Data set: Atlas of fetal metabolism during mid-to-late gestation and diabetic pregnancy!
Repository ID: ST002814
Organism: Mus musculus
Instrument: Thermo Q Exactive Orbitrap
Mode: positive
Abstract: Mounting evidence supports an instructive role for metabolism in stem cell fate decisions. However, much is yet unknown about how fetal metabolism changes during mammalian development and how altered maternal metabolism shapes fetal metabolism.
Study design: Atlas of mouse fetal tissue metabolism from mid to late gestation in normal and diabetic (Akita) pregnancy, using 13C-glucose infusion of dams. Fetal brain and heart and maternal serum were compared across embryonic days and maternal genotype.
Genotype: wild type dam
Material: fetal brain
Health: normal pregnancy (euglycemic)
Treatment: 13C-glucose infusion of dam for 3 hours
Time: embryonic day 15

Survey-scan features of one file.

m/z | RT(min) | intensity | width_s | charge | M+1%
176.9612 | 9.13 | 5.4e4 | 34 | - | -
256.9271 | 9.13 | 5.2e4 | 25 | - | -
618.1983 | 9.13 | 5.0e4 | 28 | - | -
109.0763 | 9.13 | 4.4e4 | 25 | - | -
152.0704 | 9.13 | 4.4e4 | 22 | - | -
279.6854 | 9.13 | 4.4e4 | 22 | - | -
469.0486 | 9.13 | 3.8e4 | 19 | - | -
179.0482 | 9.13 | 3.5e4 | 38 | - | -
246.0359 | 9.13 | 3.4e4 | 25 | - | -
333.0857 | 9.13 | 3.1e4 | 53 | - | -
706.0822 | 9.13 | 3.1e4 | 50 | - | -
304.0590 | 9.13 | 3.0e4 | 19 | - | -
276.0737 | 9.13 | 2.8e4 | 28 | - | -
307.9522 | 9.13 | 2.8e4 | 22 | - | -
198.0875 | 9.13 | 2.8e4 | 16 | - | -
706.3676 | 9.13 | 2.8e4 | 31 | - | -
353.9195 | 9.13 | 2.6e4 | 19 | - | -
358.8751 | 9.13 | 2.4e4 | 25 | - | -
287.0323 | 9.13 | 2.2e4 | 19 | - | -
198.0264 | 9.13 | 2.2e4 | 22 | - | -
707.0949 | 9.13 | 2.2e4 | 13 | - | -
84.0437 | 9.13 | 2.0e4 | 50 | - | -
309.0147 | 9.13 | 2.0e4 | 22 | - | -
210.0607 | 9.13 | 2.0e4 | 25 | - | -
247.0394 | 9.13 | 1.9e4 | 13 | - | -
285.0926 | 9.13 | 1.9e4 | 25 | - | -
301.0699 | 9.13 | 1.9e4 | 19 | - | -
150.0581 | 9.13 | 1.8e4 | 69 | - | -
308.0185 | 9.13 | 1.8e4 | 19 | - | -
193.9879 | 9.13 | 1.7e4 | 31 | - | -
198.1121 | 9.13 | 1.6e4 | 88 | - | -
273.9537 | 9.13 | 1.6e4 | 13 | - | -
77.0219 | 9.13 | 1.4e4 | 47 | - | -
235.1687 | 9.13 | 1.2e4 | 37 | - | -
245.0588 | 9.13 | 1.0e4 | 28 | - | -
283.0182 | 9.18 | 2.0e5 | 19 | 1 | 20
264.0466 | 9.18 | 8.1e4 | 22 | - | -
267.0564 | 9.18 | 6.6e4 | 22 | - | -
282.0998 | 9.18 | 5.6e4 | 34 | - | -
202.9745 | 9.18 | 4.0e4 | 22 | - | -
706.2246 | 9.18 | 3.8e4 | 22 | - | -
432.0654 | 9.18 | 3.7e4 | 13 | - | -
249.0460 | 9.18 | 2.8e4 | 22 | - | -
484.1153 | 9.18 | 2.7e4 | 16 | - | -
265.0499 | 9.18 | 2.6e4 | 16 | - | -
222.0148 | 9.18 | 2.4e4 | 13 | - | -
298.9924 | 9.18 | 2.2e4 | 16 | - | -
220.0575 | 9.18 | 2.2e4 | 19 | - | -
193.1332 | 9.18 | 1.9e4 | 222 | - | -
512.9473 | 9.18 | 1.6e4 | 16 | - | -
166.0861 | 9.18 | 1.5e4 | 85 | - | -
266.0529 | 9.18 | 1.5e4 | 13 | - | -
171.0530 | 9.18 | 1.3e4 | 34 | - | -
273.0363 | 9.23 | 2.0e5 | 19 | - | -
308.0752 | 9.23 | 1.0e5 | 22 | 1 | 26
212.1031 | 9.23 | 1.0e5 | 97 | - | -
313.0285 | 9.23 | 8.4e4 | 19 | - | -
219.0049 | 9.23 | 8.3e4 | 19 | - | -
274.0397 | 9.23 | 7.4e4 | 19 | - | -
617.9475 | 9.23 | 7.2e4 | 47 | 2 | 41
291.0467 | 9.23 | 6.3e4 | 22 | 1 | 31
275.0432 | 9.23 | 5.9e4 | 19 | - | -
237.0154 | 9.23 | 5.7e4 | 19 | - | -
276.0464 | 9.23 | 5.3e4 | 19 | - | -
171.0050 | 9.23 | 4.7e4 | 19 | - | -
307.9472 | 9.23 | 3.7e4 | 31 | - | -
314.0319 | 9.23 | 3.6e4 | 16 | - | -
220.0082 | 9.23 | 3.5e4 | 16 | - | -
290.0630 | 9.23 | 3.3e4 | 22 | - | -
278.9091 | 9.23 | 3.0e4 | 31 | - | -
277.0498 | 9.23 | 2.9e4 | 19 | - | -
315.0355 | 9.23 | 2.5e4 | 16 | - | -
143.0813 | 9.23 | 2.4e4 | 120 | - | -
221.0115 | 9.23 | 2.4e4 | 16 | - | -
329.0039 | 9.23 | 2.4e4 | 129 | - | -
286.0285 | 9.23 | 2.3e4 | 16 | - | -
311.0820 | 9.23 | 2.2e4 | 13 | - | -
238.0188 | 9.23 | 2.2e4 | 19 | - | -
332.0527 | 9.23 | 1.9e4 | 22 | - | -
255.0258 | 9.23 | 1.8e4 | 13 | - | -
239.0220 | 9.23 | 1.8e4 | 13 | - | -
198.9431 | 9.23 | 1.7e4 | 22 | - | -
302.0703 | 9.23 | 1.5e4 | 25 | - | -
706.5106 | 9.23 | 1.5e4 | 28 | - | -
496.9694 | 9.23 | 1.3e4 | 22 | - | -
231.0106 | 9.29 | 8.9e4 | 25 | - | -
303.0467 | 9.29 | 4.3e4 | 22 | - | -
321.0572 | 9.29 | 3.0e4 | 22 | - | -
347.1662 | 9.29 | 2.9e4 | 22 | - | -
240.9246 | 9.29 | 2.8e4 | 22 | - | -
346.1238 | 9.29 | 2.4e4 | 25 | - | -
705.9382 | 9.29 | 2.1e4 | 56 | - | -
218.1242 | 9.29 | 1.9e4 | 22 | - | -
398.9929 | 9.29 | 1.8e4 | 19 | - | -
142.0861 | 9.34 | 2.7e4 | 334 | - | -
294.1397 | 9.34 | 2.6e4 | 16 | - | -
246.9847 | 9.34 | 2.2e4 | 16 | - | -
394.1882 | 9.34 | 1.3e4 | 88 | - | -
212.0125 | 9.39 | 2.0e5 | 95 | - | -
586.0941 | 9.39 | 1.9e5 | 19 | - | -
226.0554 | 9.39 | 7.1e4 | 44 | - | -
589.0431 | 9.39 | 6.4e4 | 16 | 1 | 43
589.1044 | 9.39 | 6.1e4 | 16 | - | -
205.1181 | 9.39 | 3.4e4 | 19 | - | -
665.0377 | 9.39 | 3.2e4 | 13 | - | -
319.1603 | 9.39 | 3.2e4 | 16 | - | -
184.0983 | 9.39 | 2.9e4 | 44 | - | -
502.9854 | 9.39 | 2.5e4 | 19 | - | -
591.0496 | 9.39 | 2.2e4 | 13 | - | -
567.0610 | 9.39 | 1.9e4 | 13 | - | -
243.1368 | 9.39 | 1.6e4 | 19 | - | -
428.0787 | 9.39 | 1.6e4 | 13 | - | -
309.1649 | 9.39 | 1.5e4 | 25 | - | -
161.1282 | 9.39 | 1.4e4 | 31 | - | -
282.2209 | 9.39 | 9.8e3 | 28 | - | -
587.0976 | 9.44 | 1.8e5 | 19 | 1 | 48
590.1078 | 9.44 | 1.2e5 | 19 | - | -
289.1137 | 9.44 | 3.1e4 | 44 | - | -
145.1334 | 9.44 | 3.0e4 | 25 | - | -
366.0954 | 9.44 | 1.9e4 | 13 | - | -
337.1711 | 9.44 | 1.7e4 | 13 | - | -
152.0470 | 9.50 | 9.8e4 | 932 | - | -
212.1375 | 9.50 | 4.9e4 | 56 | - | -
605.9783 | 9.50 | 4.0e4 | 22 | - | -
725.9240 | 9.50 | 3.2e4 | 22 | - | -
649.0208 | 9.50 | 3.1e4 | 22 | - | -
596.1857 | 9.50 | 2.6e4 | 28 | - | -
681.3546 | 9.50 | 1.9e4 | 25 | - | -
680.9246 | 9.50 | 1.7e4 | 31 | - | -
212.1483 | 9.50 | 1.3e4 | 22 | - | -
160.1331 | 9.50 | 1.3e4 | 38 | - | -
206.1022 | 9.50 | 1.0e4 | 38 | - | -
327.5957 | 9.55 | 2.0e5 | 16 | 2 | 26
139.0177 | 9.55 | 1.8e5 | 44 | - | -
256.1649 | 9.55 | 1.2e5 | 588 | - | -
260.0525 | 9.55 | 1.1e5 | 22 | - | -
529.9863 | 9.55 | 8.4e4 | 35 | - | -
627.9473 | 9.55 | 7.4e4 | 25 | 1 | 30
538.0826 | 9.55 | 3.5e4 | 19 | - | -
184.1416 | 9.55 | 3.1e4 | 35 | - | -
912.0034 | 9.55 | 2.9e4 | 16 | - | -
386.0463 | 9.55 | 2.7e4 | 22 | - | -
214.9706 | 9.55 | 2.2e4 | 50 | - | -
97.0278 | 9.55 | 2.0e4 | 13 | - | -
684.2544 | 9.55 | 1.9e4 | 19 | - | -
318.1768 | 9.55 | 1.9e4 | 13 | - | -
681.2106 | 9.55 | 1.8e4 | 28 | - | -
719.0892 | 9.55 | 1.7e4 | 25 | - | -
308.2381 | 9.55 | 1.6e4 | 28 | - | -
204.1228 | 9.55 | 1.6e4 | 223 | - | -
290.0721 | 9.55 | 1.5e4 | 22 | - | -
439.2100 | 9.55 | 1.2e4 | 47 | - | -
202.1070 | 9.55 | 1.0e4 | 160 | - | -
240.1704 | 9.55 | 9.2e3 | 22 | - | -
118.1004 | 9.55 | 9.1e3 | 65 | - | -
621.3176 | 9.60 | 2.3e5 | 41 | - | -
709.7902 | 9.60 | 1.9e5 | 44 | - | -
621.5684 | 9.60 | 1.7e5 | 35 | - | -
177.0504 | 9.60 | 1.5e5 | 16 | - | -
212.0588 | 9.60 | 1.4e5 | 41 | 1 | 11
546.9980 | 9.60 | 1.0e5 | 22 | 1 | 21
710.5063 | 9.60 | 8.8e4 | 31 | - | -
709.6467 | 9.60 | 7.7e4 | 35 | 1 | 70
621.0670 | 9.60 | 7.4e4 | 38 | 1 | 27
178.0537 | 9.60 | 6.3e4 | 16 | - | -
586.9751 | 9.60 | 5.1e4 | 25 | - | -
276.1951 | 9.60 | 4.9e4 | 555 | - | -
180.0442 | 9.60 | 4.7e4 | 41 | - | -
97.9917 | 9.60 | 4.3e4 | 160 | - | -
750.0678 | 9.60 | 4.2e4 | 19 | - | -
551.9514 | 9.60 | 4.0e4 | 28 | 1 | 27
426.9904 | 9.60 | 3.8e4 | 25 | - | -
596.0608 | 9.60 | 3.6e4 | 28 | - | -
179.0572 | 9.60 | 3.4e4 | 16 | - | -
828.5899 | 9.60 | 3.4e4 | 54 | - | -
827.7534 | 9.60 | 3.2e4 | 38 | 3 | 198
513.0186 | 9.60 | 3.0e4 | 22 | - | -
152.0562 | 9.60 | 2.9e4 | 16 | - | -
567.9685 | 9.60 | 2.6e4 | 28 | - | -
507.7005 | 9.60 | 2.0e4 | 22 | - | -
401.2468 | 9.60 | 1.9e4 | 150 | - | -
589.0081 | 9.60 | 1.9e4 | 22 | - | -
308.0286 | 9.60 | 1.9e4 | 38 | - | -
189.1131 | 9.60 | 1.6e4 | 120 | - | -
180.0605 | 9.60 | 1.5e4 | 12 | - | -
78.8810 | 9.60 | 1.2e4 | 16 | - | -
226.1071 | 9.60 | 1.2e4 | 28 | - | -
279.1008 | 9.60 | 1.0e4 | 25 | - | -
621.4431 | 9.65 | 2.3e5 | 35 | - | -
710.0767 | 9.65 | 2.2e5 | 44 | - | -
621.1924 | 9.65 | 1.9e5 | 31 | 2 | 57
710.2199 | 9.65 | 1.6e5 | 35 | - | -
319.1128 | 9.65 | 1.6e5 | 16 | - | -
710.3633 | 9.65 | 1.4e5 | 31 | - | -
768.0311 | 9.65 | 7.2e4 | 16 | 1 | 35
267.0564 | 9.65 | 6.1e4 | 19 | - | -
621.8186 | 9.65 | 5.3e4 | 38 | - | -
827.9210 | 9.65 | 5.0e4 | 28 | 3 | 122
383.2165 | 9.65 | 4.2e4 | 197 | - | -
212.0781 | 9.65 | 4.0e4 | 63 | - | -
